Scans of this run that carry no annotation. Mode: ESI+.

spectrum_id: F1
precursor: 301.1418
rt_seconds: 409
productMz: [228.971, 200.897, 193.963, 192.956, 184.073, 180.957, 166.082, 162.948, 154.943, 148.032, 138.156, 136.931, 135.003, 125.002, 119.012, 112.991, 104.105, 98.981]
I: [26, 28, 25, 27, 100, 32, 24, 50, 45, 24, 25, 31, 23, 29, 24, 37, 80, 24]

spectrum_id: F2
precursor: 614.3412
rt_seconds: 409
productMz: [547.366, 546.357, 544.366, 532.379, 529.312, 489.297, 488.292, 487.279, 485.292, 482.184, 440.166, 387.148, 252.949, 219.094, 135.000, 121.097, 105.106, 104.107]
I: [38, 87, 24, 21, 19, 26, 21, 100, 30, 19, 20, 19, 19, 19, 22, 23, 20, 57]

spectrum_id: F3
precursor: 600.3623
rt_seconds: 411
productMz: [543.281, 533.383, 532.372, 517.371, 517.239, 504.778, 474.300, 473.300, 402.219, 341.297, 320.096, 216.990, 196.069, 184.072, 155.009, 105.104, 105.067, 104.107]
I: [16, 40, 88, 13, 14, 13, 27, 100, 13, 15, 14, 12, 13, 12, 16, 16, 12, 47]

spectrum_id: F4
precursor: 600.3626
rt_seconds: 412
productMz: [598.247, 576.166, 532.369, 502.246, 474.303, 473.305, 445.115, 403.130, 305.914, 302.073, 295.212, 293.174, 262.924, 243.014, 208.086, 176.987, 105.110, 104.107]
I: [15, 14, 69, 14, 19, 100, 20, 16, 13, 16, 14, 17, 13, 18, 19, 13, 14, 15]

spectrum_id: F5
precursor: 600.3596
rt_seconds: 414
productMz: [533.380, 532.372, 503.156, 474.317, 474.302, 473.297, 451.264, 449.256, 425.349, 379.888, 342.888, 327.095, 253.113, 217.031, 185.078, 184.073, 107.963, 104.107]
I: [22, 74, 17, 15, 17, 100, 17, 15, 20, 16, 16, 18, 17, 17, 15, 38, 28, 82]

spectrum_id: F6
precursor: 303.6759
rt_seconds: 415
productMz: [293.692, 284.185, 275.255, 265.171, 258.000, 254.994, 254.953, 252.951, 210.975, 167.039, 163.014, 158.039, 148.973, 128.965, 124.997, 112.991, 108.975, 104.110]
I: [52, 49, 52, 46, 53, 62, 72, 62, 78, 51, 54, 100, 51, 45, 52, 67, 52, 76]

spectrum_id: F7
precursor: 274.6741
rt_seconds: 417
productMz: [244.036, 236.989, 228.981, 210.970, 208.004, 192.958, 186.076, 184.073, 182.072, 180.956, 166.064, 162.947, 158.044, 154.941, 139.033, 124.998, 112.991, 104.108]
I: [15, 56, 19, 62, 23, 28, 20, 100, 16, 43, 32, 43, 15, 22, 26, 17, 49, 57]

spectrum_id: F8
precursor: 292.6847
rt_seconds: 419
productMz: [291.177, 283.757, 275.167, 258.038, 254.991, 253.189, 240.033, 235.094, 228.974, 210.968, 192.955, 184.074, 180.958, 162.948, 158.040, 136.926, 112.993, 104.107]
I: [28, 28, 29, 28, 56, 28, 33, 28, 34, 49, 28, 64, 36, 44, 36, 28, 52, 100]

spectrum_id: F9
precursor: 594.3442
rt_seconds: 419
productMz: [594.348, 591.446, 567.356, 521.397, 493.380, 489.270, 465.196, 463.246, 433.255, 433.231, 236.981, 226.020, 184.075, 179.068, 162.947, 158.961, 105.112, 104.107]
I: [19, 13, 17, 13, 15, 27, 13, 14, 20, 15, 25, 15, 13, 13, 29, 13, 13, 100]

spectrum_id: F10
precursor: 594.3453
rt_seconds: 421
productMz: [592.366, 591.078, 496.792, 489.263, 485.321, 342.883, 325.220, 321.239, 319.213, 307.259, 297.140, 295.051, 279.169, 216.998, 216.925, 200.959, 184.072, 104.107]
I: [18, 19, 17, 28, 19, 17, 23, 18, 17, 16, 17, 18, 24, 21, 16, 18, 19, 100]

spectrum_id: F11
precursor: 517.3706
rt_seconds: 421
productMz: [517.368, 473.292, 460.307, 460.280, 459.290, 457.335, 403.049, 399.207, 341.186, 325.139, 286.927, 232.905, 208.019, 158.966, 152.959, 140.142, 105.112, 104.109]
I: [100, 11, 11, 10, 28, 9, 12, 10, 12, 10, 12, 9, 9, 12, 15, 10, 12, 17]

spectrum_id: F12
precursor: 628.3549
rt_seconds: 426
productMz: [625.394, 560.372, 503.305, 502.296, 501.294, 499.316, 487.319, 456.885, 455.228, 428.211, 358.915, 355.323, 297.235, 262.918, 184.083, 107.965, 106.118, 104.108]
I: [15, 100, 17, 21, 85, 22, 15, 14, 13, 17, 17, 14, 14, 14, 15, 14, 17, 64]

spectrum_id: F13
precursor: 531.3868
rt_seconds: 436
productMz: [531.384, 489.263, 474.307, 473.301, 472.314, 376.872, 349.199, 347.164, 324.901, 319.167, 274.913, 265.145, 235.195, 175.138, 147.072, 145.991, 139.115, 104.106]
I: [100, 9, 9, 49, 9, 12, 10, 12, 11, 9, 12, 12, 10, 11, 11, 10, 9, 11]

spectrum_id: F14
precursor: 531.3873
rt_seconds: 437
productMz: [531.381, 510.387, 475.308, 474.299, 473.300, 471.254, 441.223, 401.230, 356.933, 262.917, 256.914, 194.998, 184.078, 153.055, 137.057, 128.953, 105.108, 104.108]
I: [100, 14, 12, 14, 54, 16, 12, 18, 16, 14, 13, 15, 18, 11, 15, 15, 12, 17]

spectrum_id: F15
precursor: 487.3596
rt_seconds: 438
productMz: [487.359, 485.778, 445.152, 422.804, 413.270, 402.351, 401.314, 383.172, 354.868, 351.117, 305.173, 302.925, 296.174, 292.908, 282.903, 224.983, 173.082, 115.074]
I: [100, 11, 7, 6, 8, 6, 15, 5, 5, 10, 6, 6, 9, 5, 7, 8, 7, 6]

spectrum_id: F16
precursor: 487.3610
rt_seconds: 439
productMz: [487.358, 423.227, 421.206, 404.918, 401.322, 401.270, 385.814, 385.220, 367.214, 334.006, 301.137, 242.993, 226.952, 220.935, 200.954, 158.966, 123.113, 95.086]
I: [100, 19, 16, 13, 14, 12, 16, 15, 11, 13, 16, 12, 16, 13, 16, 15, 13, 16]

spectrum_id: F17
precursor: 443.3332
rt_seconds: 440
productMz: [443.334, 441.453, 407.059, 403.006, 400.238, 382.203, 367.153, 318.190, 308.087, 305.146, 250.940, 248.098, 240.058, 230.108, 216.919, 191.033, 184.908, 179.970]
I: [100, 8, 8, 10, 10, 9, 6, 9, 6, 13, 8, 8, 8, 8, 7, 9, 6, 7]

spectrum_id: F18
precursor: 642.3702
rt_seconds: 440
productMz: [576.398, 575.445, 575.384, 574.386, 541.335, 517.318, 516.300, 515.376, 515.309, 494.259, 493.261, 419.316, 369.334, 288.923, 286.052, 263.201, 216.919, 104.107]
I: [27, 18, 31, 80, 17, 21, 26, 19, 100, 19, 24, 17, 29, 17, 24, 20, 19, 94]

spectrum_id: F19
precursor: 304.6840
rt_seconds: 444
productMz: [281.833, 275.141, 261.123, 258.007, 236.978, 226.125, 223.092, 201.163, 162.940, 104.102]
I: [100, 98, 64, 66, 75, 80, 52, 36, 91, 83]

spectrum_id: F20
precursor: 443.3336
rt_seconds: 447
productMz: [443.330, 426.219, 423.232, 405.266, 341.179, 307.231, 298.913, 291.343, 247.023, 245.060, 236.962, 230.929, 220.947, 213.134, 206.924, 169.122, 168.935, 123.049]
I: [100, 20, 13, 17, 15, 12, 16, 17, 12, 15, 16, 12, 12, 19, 20, 20, 15, 16]

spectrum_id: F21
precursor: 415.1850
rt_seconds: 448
productMz: [413.330, 385.204, 357.229, 352.356, 349.189, 348.205, 347.249, 347.197, 345.213, 327.166, 326.213, 309.121, 301.133, 301.067, 261.180, 237.106, 189.011, 111.116]
I: [18, 14, 13, 17, 14, 37, 20, 100, 14, 18, 13, 18, 15, 18, 14, 14, 13, 20]

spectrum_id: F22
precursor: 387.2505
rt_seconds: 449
productMz: [387.251, 372.245, 363.831, 359.189, 343.182, 342.186, 341.177, 311.133, 243.123, 211.058, 184.040, 183.037, 179.105, 174.028, 163.034, 161.136, 133.104, 107.082]
I: [11, 8, 9, 14, 14, 55, 100, 9, 9, 8, 8, 8, 9, 9, 8, 9, 8, 9]

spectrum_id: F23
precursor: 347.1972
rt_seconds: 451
productMz: [347.194, 255.964, 255.131, 219.120, 209.129, 209.054, 198.964, 193.093, 188.945, 158.034, 153.015, 119.090, 116.052]
I: [83, 21, 63, 48, 52, 57, 73, 39, 63, 91, 100, 77, 60]

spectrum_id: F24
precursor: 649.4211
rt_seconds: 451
productMz: [647.438, 549.356, 486.813, 471.274, 424.266, 409.242, 383.289, 355.295, 349.196, 348.203, 347.198, 345.167, 336.381, 305.184, 234.963, 226.954, 177.164, 104.108]
I: [18, 22, 15, 15, 14, 15, 14, 19, 16, 24, 100, 14, 14, 16, 17, 24, 16, 14]

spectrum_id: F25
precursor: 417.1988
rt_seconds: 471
productMz: [415.304, 415.246, 414.330, 373.233, 353.994, 353.755, 350.216, 349.211, 347.227, 328.222, 314.089, 293.157, 289.153, 225.063, 191.013, 150.125, 113.059, 107.086]
I: [11, 9, 8, 12, 8, 5, 15, 100, 7, 10, 10, 14, 9, 13, 9, 9, 9, 13]

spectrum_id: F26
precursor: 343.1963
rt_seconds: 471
productMz: [343.193, 265.138, 223.068, 214.059, 211.066, 193.056, 191.071, 181.106, 149.146, 149.029, 145.030, 128.985, 119.016, 110.974, 109.100, 108.997, 105.069, 97.967]
I: [100, 14, 9, 9, 15, 16, 16, 10, 10, 9, 11, 9, 9, 13, 10, 9, 9, 9]

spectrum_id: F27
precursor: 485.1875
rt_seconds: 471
productMz: [447.149, 429.104, 427.173, 411.277, 401.198, 385.185, 375.164, 368.244, 351.214, 350.215, 350.103, 349.780, 349.211, 343.193, 320.117, 263.127, 215.944, 104.106]
I: [6, 6, 5, 6, 6, 6, 11, 6, 7, 20, 5, 5, 100, 6, 5, 7, 6, 8]

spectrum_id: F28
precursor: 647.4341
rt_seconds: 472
productMz: [362.205, 361.207, 345.200, 344.197, 343.194, 327.215]
I: [9, 32, 4, 15, 100, 3]

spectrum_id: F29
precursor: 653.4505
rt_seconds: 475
productMz: [593.355, 587.427, 560.269, 521.146, 447.158, 381.884, 376.312, 365.199, 351.229, 350.214, 349.212, 349.144, 233.085, 227.951, 219.135, 200.945, 192.938, 104.104]
I: [10, 10, 11, 14, 10, 9, 14, 10, 11, 33, 100, 12, 10, 9, 9, 9, 10, 9]

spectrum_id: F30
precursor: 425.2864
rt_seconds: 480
productMz: [425.285, 423.228, 420.805, 382.218, 345.846, 318.801, 313.204, 301.233, 301.147, 278.894, 278.280, 241.212, 231.090, 189.017, 167.112, 167.053, 113.000]
I: [100, 11, 9, 11, 8, 8, 12, 9, 8, 12, 8, 12, 15, 16, 13, 19, 11]

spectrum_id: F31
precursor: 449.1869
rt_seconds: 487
productMz: [447.288, 447.145, 379.220, 329.161, 325.199, 325.172, 315.304, 315.159, 314.217, 313.214, 242.057, 234.933, 233.042, 178.951, 175.956, 150.029, 128.953, 107.963]
I: [17, 14, 15, 17, 24, 13, 18, 21, 36, 100, 18, 16, 13, 19, 13, 14, 15, 17]

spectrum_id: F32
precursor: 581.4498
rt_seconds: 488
productMz: [579.290, 562.424, 449.779, 443.179, 427.289, 327.210, 326.897, 314.220, 313.210, 310.688, 258.108, 226.955, 185.076, 184.073, 125.002, 107.969, 105.113, 104.107]
I: [10, 25, 10, 24, 9, 9, 11, 35, 100, 9, 19, 12, 17, 82, 9, 9, 12, 37]

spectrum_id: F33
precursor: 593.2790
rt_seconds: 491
productMz: [593.277, 535.258, 533.308, 533.242, 459.202, 393.305, 387.172, 353.924, 243.946, 226.955, 200.957, 184.074, 165.129, 164.999, 157.097, 125.002, 107.963, 68.905]
I: [100, 9, 11, 14, 10, 13, 9, 15, 10, 13, 15, 18, 16, 10, 13, 9, 9, 12]

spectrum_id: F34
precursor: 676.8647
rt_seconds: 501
productMz: [642.834, 604.343, 588.837, 571.314, 527.337, 514.888, 369.196, 362.925, 336.931, 268.934, 267.172, 250.184, 226.951, 200.952, 197.983, 183.102, 174.941, 158.964]
I: [15, 18, 19, 16, 16, 22, 17, 15, 32, 15, 15, 18, 31, 100, 24, 15, 16, 18]

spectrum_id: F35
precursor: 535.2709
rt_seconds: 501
productMz: [535.273, 533.341, 532.362, 515.230, 514.392, 507.282, 473.367, 471.260, 401.298, 263.925, 251.154, 224.977, 205.205, 201.962, 194.940, 173.095, 139.120, 107.963]
I: [100, 10, 9, 13, 14, 15, 11, 13, 10, 9, 9, 12, 8, 11, 13, 13, 9, 9]

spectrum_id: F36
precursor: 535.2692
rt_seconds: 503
productMz: [535.271, 533.258, 532.391, 516.242, 516.104, 515.234, 514.387, 470.275, 442.880, 381.246, 329.980, 326.954, 262.924, 249.171, 223.060, 158.967, 147.984, 129.984]
I: [100, 21, 14, 13, 11, 12, 17, 10, 11, 11, 12, 12, 20, 10, 10, 10, 12, 13]

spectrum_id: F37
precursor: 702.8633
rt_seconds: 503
productMz: [635.468, 581.879, 501.189, 454.307, 433.850, 421.916, 372.227, 363.930, 362.937, 352.925, 304.885, 295.893, 294.959, 285.107, 227.945, 226.952, 184.088, 158.963]
I: [11, 15, 12, 16, 14, 17, 14, 18, 15, 16, 13, 13, 12, 12, 15, 100, 12, 16]

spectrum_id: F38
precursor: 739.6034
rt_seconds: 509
productMz: [614.364, 472.898, 466.975, 416.212, 383.309, 382.297, 381.298, 380.186, 285.120, 265.953, 242.924, 228.962, 226.950, 200.947, 185.073, 184.069, 182.010, 109.097]
I: [6, 6, 7, 7, 6, 25, 100, 8, 7, 6, 10, 7, 13, 7, 6, 7, 6, 7]

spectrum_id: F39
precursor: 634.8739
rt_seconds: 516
productMz: [632.480, 573.332, 522.876, 483.321, 477.254, 447.301, 353.235, 310.919, 298.924, 294.937, 289.140, 277.135, 276.947, 226.951, 220.936, 158.966, 123.111, 104.108]
I: [25, 15, 17, 14, 14, 14, 13, 15, 17, 37, 13, 17, 19, 100, 12, 59, 18, 16]

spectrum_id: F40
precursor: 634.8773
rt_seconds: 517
productMz: [632.538, 632.481, 631.490, 591.350, 563.845, 502.843, 497.276, 497.152, 450.877, 450.412, 363.911, 301.219, 295.951, 235.131, 228.950, 226.951, 200.952, 106.063]
I: [13, 12, 15, 12, 15, 14, 13, 14, 16, 12, 18, 13, 14, 12, 12, 100, 22, 15]

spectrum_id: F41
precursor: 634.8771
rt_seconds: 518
productMz: [617.330, 575.304, 559.299, 449.395, 436.874, 364.181, 294.941, 278.887, 260.053, 226.950, 223.092, 217.941, 216.943, 184.076, 173.019, 158.963, 145.105, 97.103]
I: [14, 17, 12, 14, 13, 12, 14, 12, 11, 100, 12, 12, 12, 21, 12, 20, 13, 15]

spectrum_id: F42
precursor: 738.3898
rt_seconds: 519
productMz: [738.384, 735.490, 702.951, 548.284, 546.268, 503.054, 379.923, 362.925, 336.928, 290.926, 265.963, 248.170, 231.096, 226.953, 200.957, 158.955, 135.120, 104.100]
I: [100, 8, 9, 8, 8, 7, 10, 9, 7, 8, 9, 8, 8, 8, 10, 9, 7, 8]

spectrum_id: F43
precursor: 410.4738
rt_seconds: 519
productMz: [410.472, 403.438, 376.312, 371.156, 364.215, 343.120, 247.043, 242.287, 209.075, 187.234, 165.053, 162.940, 140.959]
I: [100, 5, 21, 16, 21, 17, 13, 36, 14, 21, 16, 20, 11]

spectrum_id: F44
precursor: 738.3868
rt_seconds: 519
productMz: [738.387, 599.889, 570.353, 504.344, 430.921, 398.902, 396.009, 395.901, 375.340, 369.005, 330.918, 294.945, 265.961, 242.934, 228.953, 226.956, 158.964, 145.100]
I: [100, 9, 8, 8, 9, 9, 9, 9, 7, 9, 11, 9, 11, 8, 10, 7, 7, 9]

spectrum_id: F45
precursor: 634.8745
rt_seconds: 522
productMz: [632.447, 632.362, 617.402, 553.291, 501.355, 450.417, 430.884, 376.358, 362.913, 334.209, 294.942, 229.092, 227.950, 226.951, 184.074, 158.966, 104.129, 104.106]
I: [24, 18, 11, 12, 12, 11, 13, 13, 14, 12, 12, 11, 21, 100, 19, 14, 13, 26]

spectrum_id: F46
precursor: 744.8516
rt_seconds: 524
productMz: [473.901, 472.903, 469.926, 463.228, 446.918, 413.270, 404.916, 401.931, 387.235, 385.238, 380.353, 336.925, 308.887, 294.933, 270.975, 226.951, 200.955, 158.963]
I: [30, 100, 24, 21, 31, 27, 22, 25, 20, 75, 21, 27, 25, 22, 28, 48, 25, 25]

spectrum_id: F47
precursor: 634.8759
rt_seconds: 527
productMz: [632.454, 614.448, 598.403, 449.404, 444.854, 431.929, 362.920, 333.122, 320.862, 294.930, 277.181, 247.171, 228.956, 227.951, 226.953, 184.071, 105.108, 104.108]
I: [20, 9, 9, 10, 9, 9, 16, 8, 10, 13, 9, 8, 10, 15, 100, 10, 8, 9]

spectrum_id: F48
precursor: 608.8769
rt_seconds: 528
productMz: [606.487, 605.399, 591.567, 576.384, 543.522, 378.910, 336.921, 307.172, 268.930, 261.258, 235.131, 226.960, 224.881, 216.937, 200.952, 185.078, 158.969, 132.984]
I: [11, 11, 10, 10, 12, 10, 29, 11, 13, 13, 11, 27, 11, 15, 100, 12, 12, 11]

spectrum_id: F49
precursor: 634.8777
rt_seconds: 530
productMz: [632.487, 573.418, 547.391, 450.405, 406.165, 399.180, 362.929, 357.347, 341.265, 337.112, 231.099, 227.948, 226.952, 225.061, 185.079, 184.072, 105.110, 104.106]
I: [8, 8, 8, 11, 9, 10, 22, 8, 9, 8, 12, 14, 100, 10, 11, 10, 12, 11]

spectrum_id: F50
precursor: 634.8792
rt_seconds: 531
productMz: [513.418, 450.253, 449.411, 406.887, 365.230, 363.940, 362.933, 353.936, 292.933, 258.116, 228.953, 226.953, 226.925, 207.140, 184.078, 158.966, 140.067, 105.112]
I: [11, 14, 10, 14, 10, 10, 14, 12, 12, 12, 22, 100, 11, 11, 22, 34, 14, 15]

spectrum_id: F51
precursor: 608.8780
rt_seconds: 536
productMz: [607.292, 548.287, 547.269, 541.328, 382.198, 336.931, 331.289, 329.264, 311.010, 304.891, 289.163, 249.104, 248.131, 238.060, 226.952, 200.953, 184.074, 135.000]
I: [33, 9, 15, 7, 8, 27, 8, 8, 8, 12, 11, 10, 10, 8, 7, 100, 7, 10]

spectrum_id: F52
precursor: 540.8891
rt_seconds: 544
productMz: [538.602, 510.353, 473.228, 466.215, 426.450, 371.168, 336.929, 297.858, 293.253, 266.924, 265.969, 255.290, 228.096, 226.961, 200.982, 200.952, 158.961, 139.033]
I: [11, 19, 9, 10, 10, 12, 9, 9, 9, 12, 8, 14, 15, 9, 12, 100, 9, 13]

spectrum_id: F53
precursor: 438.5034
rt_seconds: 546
productMz: [438.504, 436.994, 433.880, 417.225, 407.256, 390.177, 371.176, 301.206, 270.323, 242.287, 226.965, 226.080, 216.925, 215.252, 214.252, 186.225, 184.102, 174.949]
I: [100, 4, 2, 3, 5, 4, 3, 3, 4, 3, 3, 4, 2, 3, 4, 4, 5, 4]

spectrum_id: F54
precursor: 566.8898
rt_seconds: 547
productMz: [476.360, 461.359, 269.130, 268.191, 227.959, 226.952, 201.123, 193.110, 185.131, 183.117, 171.119, 158.965, 145.105, 139.122, 137.096, 120.094, 105.069, 95.089]
I: [13, 13, 14, 13, 13, 81, 15, 12, 13, 19, 29, 100, 13, 15, 13, 13, 13, 17]

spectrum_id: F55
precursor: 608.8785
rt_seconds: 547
productMz: [605.425, 582.877, 515.910, 484.218, 472.905, 447.886, 438.495, 430.921, 404.914, 362.921, 339.036, 337.935, 336.924, 243.934, 226.951, 200.954, 184.081, 158.963]
I: [13, 11, 12, 13, 25, 12, 13, 19, 51, 12, 15, 17, 100, 15, 23, 69, 11, 21]

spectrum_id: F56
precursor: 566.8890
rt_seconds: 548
productMz: [476.368, 458.359, 281.189, 273.168, 226.952, 225.166, 217.158, 199.150, 197.136, 183.122, 175.147, 174.137, 169.105, 164.080, 163.151, 163.116, 158.966, 157.102]
I: [19, 9, 9, 9, 100, 9, 13, 9, 17, 13, 14, 13, 9, 9, 9, 9, 39, 8]

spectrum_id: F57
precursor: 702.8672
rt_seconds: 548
productMz: [664.382, 613.310, 439.490, 438.507, 432.257, 430.918, 402.252, 384.990, 367.138, 365.137, 364.918, 363.927, 362.925, 362.327, 294.944, 243.947, 226.953, 158.967]
I: [9, 11, 10, 18, 10, 13, 9, 12, 10, 11, 9, 13, 36, 8, 12, 8, 100, 10]

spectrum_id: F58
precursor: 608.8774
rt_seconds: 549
productMz: [606.464, 546.832, 474.901, 381.208, 362.918, 336.930, 322.311, 320.852, 310.948, 273.148, 272.116, 271.991, 226.956, 201.957, 200.953, 158.959, 129.988, 111.041]
I: [13, 10, 15, 11, 9, 33, 12, 10, 13, 12, 11, 16, 24, 11, 100, 13, 11, 16]

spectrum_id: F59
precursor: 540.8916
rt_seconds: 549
productMz: [537.458, 360.321, 339.172, 336.933, 311.928, 310.923, 287.113, 226.956, 216.937, 214.150, 203.110, 203.044, 201.965, 200.953, 160.902, 158.966, 135.118, 132.982]
I: [12, 8, 9, 12, 13, 10, 9, 22, 9, 11, 11, 13, 7, 100, 8, 52, 12, 10]

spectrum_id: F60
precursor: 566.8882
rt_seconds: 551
productMz: [297.226, 289.195, 265.197, 240.178, 226.953, 213.161, 198.112, 185.135, 169.107, 160.965, 158.964, 146.114, 144.923, 143.091, 133.099, 120.091, 109.103, 55.066]
I: [7, 7, 7, 8, 100, 10, 6, 7, 7, 7, 37, 11, 7, 8, 9, 7, 7, 7]

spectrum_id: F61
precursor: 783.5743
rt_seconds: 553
productMz: [514.887, 415.287, 415.261, 414.266, 413.267, 395.307, 394.298, 393.830, 393.298, 378.959, 378.924, 362.930, 310.918, 301.137, 244.979, 226.949, 200.951, 168.078]
I: [4, 7, 5, 13, 78, 5, 27, 4, 100, 5, 3, 6, 3, 6, 3, 5, 4, 3]

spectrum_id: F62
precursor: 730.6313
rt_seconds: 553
productMz: [621.855, 515.878, 514.902, 431.914, 414.266, 397.004, 394.303, 393.297, 391.113, 383.032, 363.254, 360.340, 270.982, 226.957, 200.956, 190.937, 159.964, 158.968]
I: [6, 5, 5, 5, 6, 6, 29, 100, 6, 5, 5, 5, 5, 18, 13, 5, 5, 6]

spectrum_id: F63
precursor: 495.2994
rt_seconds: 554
productMz: [495.298, 493.325, 493.224, 457.298, 423.180, 353.194, 257.153, 251.094, 230.923, 226.951, 221.113, 218.920, 169.024, 158.966, 118.050]
I: [100, 13, 12, 16, 18, 14, 16, 11, 7, 59, 16, 13, 16, 66, 6]

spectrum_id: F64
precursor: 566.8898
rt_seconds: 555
productMz: [523.326, 444.329, 442.188, 394.402, 369.907, 366.904, 362.932, 299.253, 244.963, 228.949, 226.951, 224.091, 209.138, 159.968, 158.964, 156.173, 133.980, 120.095]
I: [6, 5, 5, 5, 7, 6, 5, 6, 6, 6, 100, 5, 7, 10, 35, 7, 5, 7]

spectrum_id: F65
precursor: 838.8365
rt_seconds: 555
productMz: [634.854, 608.895, 566.890, 552.204, 531.475, 498.920, 498.893, 432.946, 431.919, 430.918, 363.926, 362.926, 336.932, 227.957, 226.949, 224.953, 217.101, 200.948]
I: [14, 13, 15, 16, 14, 14, 15, 14, 13, 100, 13, 64, 14, 14, 62, 17, 13, 13]

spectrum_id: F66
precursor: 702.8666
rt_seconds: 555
productMz: [598.821, 582.987, 566.797, 542.877, 430.905, 426.856, 362.924, 310.929, 299.054, 295.944, 294.934, 291.119, 228.949, 227.955, 226.951, 158.968, 139.004, 137.857]
I: [7, 8, 6, 6, 9, 7, 27, 7, 7, 8, 16, 7, 8, 7, 100, 19, 7, 8]

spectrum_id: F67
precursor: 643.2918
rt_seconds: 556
productMz: [643.289, 641.341, 575.168, 552.991, 515.797, 476.884, 363.315, 309.164, 309.122, 304.906, 243.940, 228.956, 226.958, 218.920, 216.913, 200.957, 177.087, 125.100]
I: [100, 17, 18, 23, 15, 15, 16, 17, 15, 15, 16, 17, 37, 15, 19, 26, 15, 17]

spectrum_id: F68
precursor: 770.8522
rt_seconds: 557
productMz: [769.345, 768.583, 566.888, 565.875, 537.905, 498.905, 495.104, 430.914, 413.268, 409.319, 401.166, 379.926, 362.924, 226.953, 200.951, 184.074, 158.958, 150.120]
I: [13, 16, 33, 14, 13, 100, 16, 64, 26, 16, 15, 15, 37, 56, 13, 17, 13, 14]

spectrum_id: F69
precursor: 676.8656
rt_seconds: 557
productMz: [592.348, 591.343, 583.892, 576.467, 437.181, 430.897, 378.965, 337.945, 336.929, 305.173, 294.945, 270.977, 268.940, 226.953, 201.954, 200.952, 161.055, 158.959]
I: [14, 15, 15, 14, 18, 15, 15, 14, 38, 27, 20, 21, 17, 31, 18, 100, 18, 19]

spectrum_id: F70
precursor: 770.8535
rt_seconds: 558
productMz: [641.866, 566.880, 540.891, 430.968, 430.915, 414.276, 395.293, 364.933, 363.937, 362.927, 353.224, 296.945, 294.938, 226.952, 200.960, 185.084, 184.075, 158.960]
I: [8, 11, 9, 11, 16, 8, 11, 8, 8, 46, 8, 10, 16, 100, 11, 8, 16, 18]

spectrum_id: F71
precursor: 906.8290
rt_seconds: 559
productMz: [903.696, 702.870, 701.463, 636.872, 536.635, 498.902, 495.830, 436.852, 431.939, 430.915, 362.924, 338.962, 310.929, 294.943, 244.219, 226.948, 135.005, 83.040]
I: [14, 13, 14, 19, 14, 66, 14, 14, 19, 100, 19, 13, 14, 31, 15, 41, 15, 13]

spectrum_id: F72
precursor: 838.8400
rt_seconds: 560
productMz: [777.501, 702.871, 654.836, 637.505, 566.878, 498.911, 472.880, 451.350, 434.949, 430.913, 363.934, 362.928, 294.937, 288.913, 227.960, 226.948, 200.959, 92.984]
I: [15, 16, 15, 15, 17, 20, 14, 16, 15, 62, 15, 81, 24, 21, 14, 100, 15, 22]

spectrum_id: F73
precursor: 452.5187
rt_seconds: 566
productMz: [452.517, 450.277, 389.293, 385.176, 319.078, 279.150, 248.095, 247.052, 230.933, 228.276, 226.946, 209.092, 200.954, 179.103, 174.954, 137.096]
I: [100, 12, 14, 11, 17, 6, 12, 11, 12, 16, 10, 13, 11, 14, 4, 13]

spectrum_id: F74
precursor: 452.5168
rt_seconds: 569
productMz: [452.519, 449.986, 425.168, 412.259, 396.203, 371.156, 319.149, 317.200, 249.925, 227.132, 226.008, 221.113, 200.951, 162.940, 158.966]
I: [100, 5, 12, 8, 13, 10, 20, 14, 12, 12, 15, 9, 14, 13, 16]

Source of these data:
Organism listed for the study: Scleractinia
Instrument: maXis
Preparation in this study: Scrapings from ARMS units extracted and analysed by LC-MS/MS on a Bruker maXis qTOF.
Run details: method: maXis qTOF LC-MS; setting: coral reef with pH gradient, Papua New Guinea; material: ARMS unit scrapings
Dataset: Papua New Guinea pH gradient ARMS
Accession: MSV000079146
